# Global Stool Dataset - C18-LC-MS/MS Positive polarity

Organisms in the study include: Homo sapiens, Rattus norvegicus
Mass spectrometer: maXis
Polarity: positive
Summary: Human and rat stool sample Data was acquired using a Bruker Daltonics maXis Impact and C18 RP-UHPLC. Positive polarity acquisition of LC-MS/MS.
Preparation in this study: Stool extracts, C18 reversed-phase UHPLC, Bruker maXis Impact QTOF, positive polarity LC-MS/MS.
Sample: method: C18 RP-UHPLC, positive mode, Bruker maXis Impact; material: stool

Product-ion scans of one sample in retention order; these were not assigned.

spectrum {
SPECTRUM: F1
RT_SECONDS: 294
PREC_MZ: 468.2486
                 m/z    RelativeIntensity
=========================================
             344.173                  999
             285.158                  355
             343.163                  228
             345.177                  190
             347.175                  183
             468.254                  164
             225.138                   76
             466.290                   71
             136.078                   65
             190.062                   61
             437.236                   60
             110.070                   56
             201.121                   53
             211.115                   53
             309.087                   52
             159.091                   50
             123.045                   49
             325.191                   49
}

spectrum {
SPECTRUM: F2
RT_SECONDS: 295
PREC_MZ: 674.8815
                 m/z    RelativeIntensity
=========================================
             133.085                  999
             261.132                  588
             177.112                  486
             481.260                  486
             437.238                  472
             155.071                  394
             525.285                  343
             215.140                  329
             393.212                  328
             137.060                  323
             175.094                  323
             305.158                  304
             111.044                  296
             229.154                  279
             287.146                  264
             321.118                  219
             217.101                  218
             283.175                  218
}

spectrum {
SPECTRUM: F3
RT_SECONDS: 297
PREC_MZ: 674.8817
                 m/z    RelativeIntensity
=========================================
             133.085                  999
             349.182                  817
             177.112                  798
             481.262                  744
             137.059                  625
             393.207                  613
             437.231                  576
             525.290                  504
             175.094                  469
             305.156                  458
             261.130                  326
             287.150                  307
             113.061                  294
             129.101                  279
             327.196                  275
             229.155                  265
             120.082                  252
             156.077                  249
}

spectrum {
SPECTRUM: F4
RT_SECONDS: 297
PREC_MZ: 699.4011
                 m/z    RelativeIntensity
=========================================
             133.086                  999
             696.368                  615
             697.369                  510
             177.110                  461
             696.872                  299
             155.071                  258
             327.207                  186
             349.180                  183
             243.120                  170
             481.262                  165
             129.102                  160
             287.148                  151
             201.125                  148
             305.156                  147
             569.312                  146
             134.087                  138
             137.058                  122
             199.095                  120
}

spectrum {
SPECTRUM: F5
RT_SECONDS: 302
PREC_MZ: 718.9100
                 m/z    RelativeIntensity
=========================================
             133.085                  999
             481.261                  517
             437.234                  466
             177.111                  383
             393.209                  366
             331.171                  318
             349.183                  307
             569.317                  300
             261.130                  297
             525.290                  223
             243.122                  212
             137.061                  199
             305.157                  179
             113.059                  176
             173.075                  175
             697.366                  175
             438.237                  172
             129.105                  162
}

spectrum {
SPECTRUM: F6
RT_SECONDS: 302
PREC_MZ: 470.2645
                 m/z    RelativeIntensity
=========================================
             345.180                  999
             344.172                  532
             470.264                  367
             346.185                  270
             166.086                  261
             285.159                  255
             180.102                  179
             343.165                  107
             468.302                  100
             110.070                   96
             156.079                   90
             129.101                   89
             271.137                   83
             120.082                   68
             437.206                   62
             126.089                   61
             233.074                   58
             286.164                   57
}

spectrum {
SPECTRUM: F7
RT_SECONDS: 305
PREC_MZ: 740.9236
                 m/z    RelativeIntensity
=========================================
             133.086                  999
             525.288                  663
             481.260                  600
             437.233                  518
             177.111                  504
             349.184                  424
             569.314                  354
             305.157                  295
             261.132                  256
             199.100                  253
             134.089                  244
             287.148                  216
             393.211                  214
             301.126                  208
             217.082                  207
             180.101                  206
             136.077                  190
             283.172                  176
}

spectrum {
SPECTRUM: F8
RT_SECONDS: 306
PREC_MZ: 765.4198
                 m/z    RelativeIntensity
=========================================
             765.421                  999
             133.086                  432
             762.909                  163
             136.073                  142
             177.113                  140
             157.131                  131
             155.069                  119
             763.415                  116
             763.911                  109
             129.102                  105
             229.157                  102
             201.121                   99
             110.074                   98
             569.309                   89
             358.155                   88
             217.088                   86
             437.236                   86
             229.115                   85
}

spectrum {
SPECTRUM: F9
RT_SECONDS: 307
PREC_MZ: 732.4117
                 m/z    RelativeIntensity
=========================================
             133.086                  999
             437.237                  664
             177.112                  580
             129.102                  489
             481.261                  425
             393.209                  402
             136.075                  391
             217.101                  383
             303.172                  358
             569.312                  358
             349.185                  350
             123.043                  341
             244.129                  320
             261.131                  302
             166.090                  300
             171.069                  283
             526.286                  281
             421.184                  277
}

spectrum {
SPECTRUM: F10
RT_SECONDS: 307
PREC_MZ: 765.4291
                 m/z    RelativeIntensity
=========================================
             763.410                  999
             133.087                  685
             762.407                  660
             762.906                  654
             481.262                  482
             177.113                  469
             393.210                  414
             189.123                  407
             437.239                  407
             305.155                  373
             130.063                  323
             136.077                  305
             175.096                  298
             763.915                  295
             244.131                  293
             129.100                  284
             155.071                  253
             525.288                  245
}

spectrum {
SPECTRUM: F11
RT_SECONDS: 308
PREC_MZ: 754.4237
                 m/z    RelativeIntensity
=========================================
             133.085                  999
             177.113                  562
             481.262                  420
             437.236                  388
             393.212                  384
             349.180                  363
             525.285                  343
             305.156                  326
             136.078                  305
             166.088                  303
             261.129                  301
             613.354                  292
             221.137                  263
             129.101                  240
             171.108                  232
             181.047                  223
             175.072                  190
             565.286                  185
}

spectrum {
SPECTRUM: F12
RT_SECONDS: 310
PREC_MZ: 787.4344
                 m/z    RelativeIntensity
=========================================
             787.429                  999
             133.084                  177
             785.424                  145
             784.921                  106
             784.414                  104
             261.127                   71
             177.110                   63
             569.307                   59
             525.283                   57
             481.264                   55
             785.922                   55
             175.095                   53
             201.121                   38
             393.206                   38
             375.202                   37
             343.157                   37
             243.129                   37
             110.073                   36
}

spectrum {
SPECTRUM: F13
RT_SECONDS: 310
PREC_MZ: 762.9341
                 m/z    RelativeIntensity
=========================================
             133.085                  999
             177.111                  503
             525.286                  315
             569.310                  221
             261.133                  204
             393.206                  200
             155.073                  193
             437.237                  182
             111.042                  163
             221.138                  163
             463.254                  160
             137.061                  159
             419.228                  153
             129.102                  150
             349.177                  149
             159.094                  147
             199.094                  144
             299.134                  141
}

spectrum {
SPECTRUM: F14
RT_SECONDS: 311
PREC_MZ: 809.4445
                 m/z    RelativeIntensity
=========================================
             809.443                  999
             133.085                  635
             525.290                  209
             129.102                  174
             806.932                  168
             177.111                  165
             569.310                  164
             136.077                  152
             349.177                  151
             806.427                  143
             393.209                  137
             243.122                  124
             110.071                  122
             173.093                  118
             219.121                  118
             199.110                  113
             156.074                  112
             251.100                  112
}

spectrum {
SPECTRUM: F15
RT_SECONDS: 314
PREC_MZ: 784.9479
                 m/z    RelativeIntensity
=========================================
             133.085                  999
             177.111                  619
             155.069                  327
             175.094                  238
             269.139                  215
             166.083                  207
             303.174                  207
             180.101                  197
             120.079                  183
             375.194                  183
             481.268                  179
             397.209                  178
             116.071                  176
             226.114                  171
             201.117                  167
             265.165                  167
             198.063                  166
             143.120                  161
}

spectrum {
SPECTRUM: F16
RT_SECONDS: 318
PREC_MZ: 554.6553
                 m/z    RelativeIntensity
=========================================
             133.083                  999
             137.057                  644
             177.110                  519
             180.100                  473
             120.084                  450
             303.176                  402
             129.103                  392
             168.102                  330
             349.186                  319
             111.045                  307
             181.085                  286
             165.069                  269
             481.196                  265
             229.118                  259
             104.056                  250
             191.072                  246
             251.075                  242
             155.069                  240
}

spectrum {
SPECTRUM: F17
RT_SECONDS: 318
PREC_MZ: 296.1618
                 m/z    RelativeIntensity
=========================================
             285.159                  999
             124.075                  904
             211.122                  731
             164.070                  729
             110.059                  669
             136.075                  493
             270.134                  371
             225.137                  354
             269.127                  349
             286.164                  347
             283.146                  340
             224.128                  303
             271.141                  248
              96.080                  231
             212.128                  223
             125.084                  214
             120.083                  203
             239.153                  202
}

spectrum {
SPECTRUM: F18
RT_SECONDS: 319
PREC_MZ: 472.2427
                 m/z    RelativeIntensity
=========================================
             180.101                  999
             347.158                  250
             303.168                  153
             181.103                  120
             168.066                  106
             348.159                   68
             124.075                   50
}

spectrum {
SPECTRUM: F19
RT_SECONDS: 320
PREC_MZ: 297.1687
                 m/z    RelativeIntensity
=========================================
             285.159                  999
             211.121                  541
             136.075                  373
             225.137                  338
             124.075                  309
             283.143                  300
             164.070                  289
             110.060                  270
             212.129                  249
             270.134                  226
             269.126                  209
             286.161                  206
             271.140                  197
             224.131                  145
             180.102                  130
             125.082                  129
             284.149                  115
             166.085                  113
}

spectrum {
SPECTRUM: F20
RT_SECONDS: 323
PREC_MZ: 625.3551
                 m/z    RelativeIntensity
=========================================
             622.026                  999
             468.245                  612
             593.328                  546
             623.028                  385
             344.171                  326
             469.249                  220
             540.005                  185
             301.153                  155
             594.334                  147
             477.988                  116
             343.164                   94
             345.174                   80
             558.013                   69
             180.101                   62
             625.355                   52
             331.951                   52
             500.269                   52
             413.974                   51
}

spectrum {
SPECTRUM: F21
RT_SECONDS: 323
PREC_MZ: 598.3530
                 m/z    RelativeIntensity
=========================================
             470.265                  999
             471.268                  827
             345.181                  801
             595.348                  566
             596.352                  561
             346.184                  424
             472.269                  161
             166.086                  103
             347.185                   59
             180.100                   48
             126.091                   43
}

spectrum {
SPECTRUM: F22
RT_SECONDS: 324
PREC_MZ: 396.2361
                 m/z    RelativeIntensity
=========================================
             126.090                  999
             385.177                  849
             367.161                  725
             325.151                  692
             339.169                  473
             386.174                  445
             307.139                  369
             297.157                  319
             343.166                  317
             351.169                  316
             303.688                  278
             108.079                  258
             344.172                  255
             267.147                  234
             295.173                  229
             140.106                  228
             138.090                  226
             361.145                  222
}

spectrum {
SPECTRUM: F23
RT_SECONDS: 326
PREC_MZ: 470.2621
                 m/z    RelativeIntensity
=========================================
             180.101                  999
             347.156                  277
             126.090                  272
             151.074                  205
             168.100                  177
             216.123                  164
             166.086                  153
             303.169                  148
             159.115                  134
             345.143                  131
             380.690                  131
             168.063                  129
             189.162                  123
             245.093                  120
             366.197                  112
             379.175                  110
             181.103                  109
             120.083                  108
}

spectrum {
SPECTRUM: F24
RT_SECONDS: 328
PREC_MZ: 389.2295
                 m/z    RelativeIntensity
=========================================
             126.091                  999
             325.152                  511
             307.140                  473
             385.178                  417
             343.166                  411
             150.090                  333
             367.165                  315
             379.163                  276
             337.156                  248
             168.100                  224
             180.101                  197
             322.153                  179
             344.169                  175
             247.105                  170
             289.114                  170
             108.079                  168
             239.117                  165
             169.098                  164
}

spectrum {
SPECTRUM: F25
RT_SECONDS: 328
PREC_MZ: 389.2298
                 m/z    RelativeIntensity
=========================================
             126.091                  999
             343.165                  446
             367.166                  282
             180.102                  281
             218.081                  220
             150.092                  189
             307.143                  180
             181.050                  172
             168.102                  170
             383.160                  163
             385.172                  148
             325.148                  147
             323.151                  144
             108.082                  140
             299.174                  138
             339.163                  135
             379.160                  132
             386.175                  131
}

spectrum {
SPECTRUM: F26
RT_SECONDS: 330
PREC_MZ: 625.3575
                 m/z    RelativeIntensity
=========================================
             622.028                  999
             468.247                  599
             593.333                  418
             623.031                  383
             469.250                  231
             344.172                  212
             540.003                  174
             466.232                  151
             594.333                  142
             343.166                  135
             477.987                  121
             301.152                   99
             541.008                   97
             475.994                   94
             345.171                   85
             180.102                   75
             470.252                   74
             289.940                   59
}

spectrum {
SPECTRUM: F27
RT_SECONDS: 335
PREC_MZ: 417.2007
                 m/z    RelativeIntensity
=========================================
             292.116                  999
             232.097                  334
             293.120                  160
             126.091                  116
             294.133                  107
             274.107                  102
             220.093                   95
             264.118                   91
             180.102                   90
             233.097                   88
             417.203                   78
             218.079                   77
             134.096                   76
             193.109                   50
             219.090                   49
             204.098                   49
             343.162                   49
             176.106                   46
}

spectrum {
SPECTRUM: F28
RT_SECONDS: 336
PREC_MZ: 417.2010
                 m/z    RelativeIntensity
=========================================
             292.117                  999
             232.095                  459
             293.120                  195
             274.105                  103
             218.080                  100
             180.100                   96
             417.199                   83
             219.086                   75
             264.120                   69
             220.096                   66
             126.091                   65
             162.088                   63
             176.108                   62
             246.110                   58
             294.125                   55
             178.086                   52
             233.098                   52
             204.100                   51
}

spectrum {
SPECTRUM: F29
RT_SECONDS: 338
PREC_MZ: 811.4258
                 m/z    RelativeIntensity
=========================================
             217.118                  999
             595.346                  266
             218.117                  220
             143.117                  167
             288.159                  162
             481.329                  161
             435.320                  153
             203.176                  152
             208.178                  150
             482.335                  142
             192.182                  124
             470.262                  124
             180.100                  119
             371.237                  115
             175.150                  114
             207.171                  114
             159.089                  113
             229.119                  113
}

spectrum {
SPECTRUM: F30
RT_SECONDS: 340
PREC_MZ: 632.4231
                 m/z    RelativeIntensity
=========================================
             209.128                  999
             245.147                  239
             632.426                  212
             412.287                  194
             131.121                  152
             210.137                  143
             339.138                  143
             114.092                  142
             227.138                  140
             161.134                  134
             126.089                  130
             136.077                  127
             394.273                  124
             206.081                  121
             303.168                  119
             166.081                  109
             542.397                  109
             378.183                  106
}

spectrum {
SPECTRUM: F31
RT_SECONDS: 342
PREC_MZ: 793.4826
                 m/z    RelativeIntensity
=========================================
             595.348                  999
             596.353                  511
             470.264                  349
             593.329                  223
             471.267                  149
             594.333                  135
             597.358                  125
             303.170                  106
             501.309                  106
             211.149                   74
             145.129                   66
             285.158                   66
             198.081                   63
             279.134                   60
             287.137                   60
             582.176                   60
             166.088                   59
             499.278                   58
}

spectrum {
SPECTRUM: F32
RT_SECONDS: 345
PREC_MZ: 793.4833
                 m/z    RelativeIntensity
=========================================
             595.346                  999
             596.350                  485
             470.262                  315
             501.305                  101
             471.266                   95
             180.100                   91
             597.352                   84
             345.179                   78
             502.312                   56
             472.267                   48
             470.327                   41
}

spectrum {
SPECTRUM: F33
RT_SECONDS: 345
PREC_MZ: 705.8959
                 m/z    RelativeIntensity
=========================================
             217.118                  999
             704.361                  575
             180.101                  547
             580.287                  364
             277.116                  311
             303.166                  292
             120.079                  269
             199.105                  244
             343.226                  239
             245.126                  235
             581.288                  220
             455.205                  214
             508.264                  206
             226.110                  195
             579.277                  192
             262.112                  184
             284.121                  177
             181.105                  175
}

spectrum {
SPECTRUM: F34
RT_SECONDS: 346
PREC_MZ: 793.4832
                 m/z    RelativeIntensity
=========================================
             595.346                  999
             470.262                  386
             596.349                  375
             593.332                  216
             501.304                  197
             180.102                  148
             597.350                  101
             471.267                   92
             594.330                   87
             344.170                   86
             120.080                   73
             468.244                   69
             484.282                   57
             303.172                   55
             793.494                   55
             345.176                   52
             226.112                   50
             343.163                   50
}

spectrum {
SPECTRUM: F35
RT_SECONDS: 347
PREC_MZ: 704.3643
                 m/z    RelativeIntensity
=========================================
             704.362                  999
             217.118                  796
             507.256                  435
             180.103                  383
             508.258                  338
             303.170                  309
             277.121                  274
             580.287                  265
             454.197                  230
             166.084                  226
             412.184                  204
             581.294                  200
             456.210                  199
             702.212                  191
             455.196                  188
             578.282                  171
             408.202                  166
             129.103                  157
}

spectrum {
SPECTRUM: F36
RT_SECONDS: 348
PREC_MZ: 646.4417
                 m/z    RelativeIntensity
=========================================
             223.143                  999
             224.147                  177
             646.441                  140
             241.155                  131
             412.285                  116
             388.282                   95
             259.164                   94
             145.132                   88
             222.157                   82
             164.107                   80
             128.106                   65
             454.294                   56
             484.308                   55
             180.101                   51
             394.270                   51
             163.124                   49
             303.164                   47
             295.105                   45
}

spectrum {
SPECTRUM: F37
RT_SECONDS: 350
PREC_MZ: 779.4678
                 m/z    RelativeIntensity
=========================================
             595.347                  999
             596.350                  614
             470.260                  386
             471.268                  180
             345.178                  107
             597.354                  100
             487.286                   93
             593.335                   75
             116.071                   73
             230.114                   66
             468.246                   59
             344.174                   57
             472.271                   52
             594.338                   52
             173.087                   51
             180.101                   51
             343.166                   50
             488.291                   49
}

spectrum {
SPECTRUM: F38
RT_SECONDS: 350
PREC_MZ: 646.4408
                 m/z    RelativeIntensity
=========================================
             223.143                  999
             646.439                  169
             241.154                  136
             129.104                  130
             168.099                  122
             224.147                  117
             217.114                  100
             394.265                   96
             259.166                   94
             388.282                   89
             412.284                   89
             299.135                   87
             556.405                   87
             222.162                   86
             168.135                   85
             164.108                   84
             523.100                   84
             513.187                   77
}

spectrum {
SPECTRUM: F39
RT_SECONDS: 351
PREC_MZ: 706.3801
                 m/z    RelativeIntensity
=========================================
             706.377                  999
             581.294                  244
             582.299                  101
             180.101                   91
             439.184                   81
             404.216                   65
             343.166                   65
             456.213                   62
             580.287                   44
             455.197                   39
             440.189                   34
             166.086                   33
             583.305                   33
             289.117                   32
             277.116                   32
             200.138                   31
             301.151                   31
             405.221                   30
}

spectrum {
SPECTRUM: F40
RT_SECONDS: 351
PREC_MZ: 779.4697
                 m/z    RelativeIntensity
=========================================
             595.349                  999
             596.348                  429
             593.332                  378
             594.331                  244
             345.179                  215
             597.353                  212
             470.262                  210
             344.169                  185
             471.270                  160
             180.102                  136
             244.130                  121
             343.165                  121
             136.075                  104
             303.169                  101
             468.248                   94
             592.315                   94
             336.155                   88
             187.139                   87
}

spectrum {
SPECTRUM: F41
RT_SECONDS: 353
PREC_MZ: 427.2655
                 m/z    RelativeIntensity
=========================================
             427.266                  999
             152.058                  149
             180.103                  148
             181.105                  147
             135.080                  124
             425.252                  122
             163.079                  120
             345.188                  113
             167.140                  108
             302.130                  104
             304.115                  104
             255.148                  103
             133.059                  100
             168.100                   99
             392.203                   98
             232.138                   97
             340.112                   97
             254.141                   89
}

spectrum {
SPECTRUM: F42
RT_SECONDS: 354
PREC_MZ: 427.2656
                 m/z    RelativeIntensity
=========================================
             427.267                  999
             343.169                  136
             303.133                  113
             168.098                  105
             425.248                   91
             145.065                   86
             153.017                   83
             205.100                   81
             121.065                   79
             295.205                   78
             330.138                   74
             275.134                   70
             278.173                   70
             212.091                   68
             372.203                   68
             238.115                   67
             155.084                   66
             166.083                   66
}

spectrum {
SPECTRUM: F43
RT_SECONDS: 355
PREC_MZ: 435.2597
                 m/z    RelativeIntensity
=========================================
             207.113                  999
             151.122                  415
             208.114                  179
             229.152                   93
             179.117                   72
             116.072                   69
             168.103                   68
             152.123                   64
             292.199                   63
             180.102                   60
             166.087                   47
             159.116                   43
             230.153                   40
}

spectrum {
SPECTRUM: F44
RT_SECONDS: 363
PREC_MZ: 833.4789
                 m/z    RelativeIntensity
=========================================
             833.480                  999
             831.468                  325
             596.344                  265
             595.348                  198
             180.100                  174
             517.270                  160
             510.260                  159
             201.119                  155
             229.153                  155
             831.265                  155
             215.054                  150
             346.154                  147
             385.162                  141
             393.144                  140
             505.212                  140
             343.164                  139
             369.214                  139
             523.295                  139
}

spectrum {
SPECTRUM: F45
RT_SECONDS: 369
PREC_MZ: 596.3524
                 m/z    RelativeIntensity
=========================================
             345.179                  999
             470.264                  965
             344.175                  376
             471.268                  350
             596.348                  283
             594.338                  177
             468.244                  156
             301.150                  153
             346.183                  149
             469.251                  145
             166.086                  131
             593.327                  113
             467.239                  106
             302.159                   99
             472.273                   90
             257.201                   83
             343.164                   82
             129.104                   79
}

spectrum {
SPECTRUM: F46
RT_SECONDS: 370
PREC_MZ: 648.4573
                 m/z    RelativeIntensity
=========================================
             223.145                  999
             388.286                  240
             648.461                  187
             180.103                  170
             646.441                  149
             126.091                  141
             390.305                  140
             145.131                  138
             166.088                  126
             396.289                  122
             345.177                  121
             389.286                  121
             289.158                  114
             558.423                  106
             222.158                   99
             116.073                   93
             323.251                   88
             484.308                   86
}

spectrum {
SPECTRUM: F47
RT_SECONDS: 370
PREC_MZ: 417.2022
                 m/z    RelativeIntensity
=========================================
             292.118                  999
             232.097                  508
             126.090                  309
             293.121                  278
             168.101                  235
             345.182                  213
             417.205                  181
             166.086                  172
             220.095                  163
             153.091                  142
             343.169                  140
             274.109                  132
             176.106                  124
             344.169                  116
             108.078                   99
             219.088                   97
             160.079                   96
             294.139                   93
}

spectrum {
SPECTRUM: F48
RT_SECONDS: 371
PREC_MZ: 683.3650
                 m/z    RelativeIntensity
=========================================
             266.101                  999
             303.170                  420
             194.116                  361
             268.116                  351
             353.229                  346
             204.102                  320
             250.107                  279
             333.176                  252
             293.187                  224
             319.201                  200
             192.102                  195
             232.097                  180
             391.180                  175
             267.106                  173
             595.349                  159
             168.103                  157
             393.198                  151
             180.102                  148
}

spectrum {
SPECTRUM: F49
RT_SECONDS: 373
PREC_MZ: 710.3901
                 m/z    RelativeIntensity
=========================================
             585.307                  999
             343.165                  855
             586.307                  422
             710.385                  396
             344.169                  387
             468.247                  317
             595.343                  312
             180.103                  264
             593.328                  186
             594.335                  173
             456.250                  168
             457.255                  163
             469.249                  154
             293.127                  134
             331.167                  128
             345.171                  124
             460.232                  124
             483.287                  105
}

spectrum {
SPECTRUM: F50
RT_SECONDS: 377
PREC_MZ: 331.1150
                 m/z    RelativeIntensity
=========================================
             236.035                  999
             136.075                  876
             269.061                  772
             205.070                  716
             270.066                  506
             236.117                  464
             312.077                  343
             107.073                  283
             268.055                  221
             271.072                  208
             123.085                  197
             133.102                  194
             206.081                  186
             238.035                  179
             228.041                  162
             280.112                  158
             122.059                  155
             252.109                  155
}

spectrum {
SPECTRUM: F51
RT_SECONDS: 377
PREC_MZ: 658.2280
                 m/z    RelativeIntensity
=========================================
             533.145                  999
             534.147                  239
             658.229                  116
             237.161                  101
             353.231                   89
             180.103                   84
             255.168                   59
             411.156                   52
             412.283                   49
             331.113                   49
             535.143                   48
             126.091                   45
             466.294                   43
             163.123                   41
             152.066                   41
             202.086                   40
             229.151                   40
}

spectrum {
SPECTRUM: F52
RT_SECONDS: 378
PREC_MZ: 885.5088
                 m/z    RelativeIntensity
=========================================
             885.510                  999
             883.495                  572
             759.419                  193
             881.477                  189
             634.333                  189
             343.164                  175
             760.426                  148
             882.483                  131
             595.352                   97
             289.152                   86
             635.339                   83
             645.846                   76
             761.442                   72
             468.249                   71
             180.101                   67
             273.118                   66
             633.330                   64
             401.174                   61
}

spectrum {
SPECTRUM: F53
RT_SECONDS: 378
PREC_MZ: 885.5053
                 m/z    RelativeIntensity
=========================================
             885.505                  999
             883.493                  371
             343.159                  192
             760.421                  132
             759.412                  130
             882.471                  113
             634.327                   89
             761.429                   87
             633.320                   79
             635.337                   79
             303.167                   73
             881.478                   67
             758.423                   64
             137.050                   64
             686.380                   62
             595.348                   58
             129.100                   58
             180.104                   55
}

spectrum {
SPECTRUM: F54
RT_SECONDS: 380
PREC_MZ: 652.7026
                 m/z    RelativeIntensity
=========================================
             129.101                  999
             375.222                  336
             311.167                  332
             499.280                  303
             214.116                  257
             228.131                  243
             183.110                  217
             410.235                  203
             428.244                  193
             229.118                  192
             228.169                  191
             200.137                  182
             240.134                  164
             612.366                  148
             102.054                  147
             458.254                  145
             327.199                  142
             300.154                  137
}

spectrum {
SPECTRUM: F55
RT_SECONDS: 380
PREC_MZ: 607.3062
                 m/z    RelativeIntensity
=========================================
             166.085                  999
             148.074                  271
             180.099                  224
             273.158                  222
             291.168                  222
             167.088                   93
             301.150                   91
             357.143                   78
             484.235                   76
             482.220                   72
             303.167                   59
             292.171                   53
             168.100                   44
             483.229                   42
}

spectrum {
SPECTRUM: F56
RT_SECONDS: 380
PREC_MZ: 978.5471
                 m/z    RelativeIntensity
=========================================
             129.099                  999
             978.546                  866
             375.218                  730
             499.282                  624
             428.262                  541
             595.340                  424
             471.274                  420
             450.094                  272
             483.116                  272
             527.789                  272
             481.274                  267
             357.211                  265
             229.122                  256
             614.388                  236
             242.184                  234
             228.134                  231
             445.245                  225
             612.363                  222
}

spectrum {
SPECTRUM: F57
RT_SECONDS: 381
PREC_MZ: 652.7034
                 m/z    RelativeIntensity
=========================================
             129.101                  999
             499.281                  368
             375.221                  353
             311.167                  334
             200.138                  331
             228.133                  323
             612.364                  262
             329.177                  220
             214.115                  216
             376.223                  215
             228.169                  215
             575.329                  205
             481.272                  173
             215.134                  172
             173.125                  164
             443.211                  163
             411.243                  159
             330.126                  155
}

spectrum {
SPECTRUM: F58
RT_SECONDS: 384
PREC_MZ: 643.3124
                 m/z    RelativeIntensity
=========================================
             500.219                  999
             180.102                  842
             335.141                  617
             375.133                  500
             303.166                  350
             275.175                  311
             299.130                  258
             143.122                  245
             470.266                  243
             347.196                  227
             501.224                  208
             181.102                  206
             232.089                  193
             316.113                  193
             544.256                  189
             502.207                  187
             210.055                  185
             257.094                  185
}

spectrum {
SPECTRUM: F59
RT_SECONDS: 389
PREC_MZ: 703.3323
                 m/z    RelativeIntensity
=========================================
             343.164                  999
             591.316                  610
             578.250                  533
             593.332                  376
             344.169                  372
             454.171                  248
             455.180                  240
             579.256                  239
             703.334                  228
             290.102                  220
             453.166                  209
             592.321                  181
             292.118                  176
             468.247                  150
             467.239                  123
             469.251                  117
             381.145                   95
             415.186                   89
}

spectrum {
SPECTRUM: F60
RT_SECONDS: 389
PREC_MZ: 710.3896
                 m/z    RelativeIntensity
=========================================
             595.347                  999
             470.264                  573
             593.334                  371
             596.351                  290
             343.164                  272
             345.177                  235
             344.171                  229
             585.306                  215
             594.336                  176
             416.217                  162
             471.268                  123
             469.254                  115
             468.249                  111
             291.131                  111
             290.101                   92
             710.397                   90
             417.218                   75
             460.220                   75
}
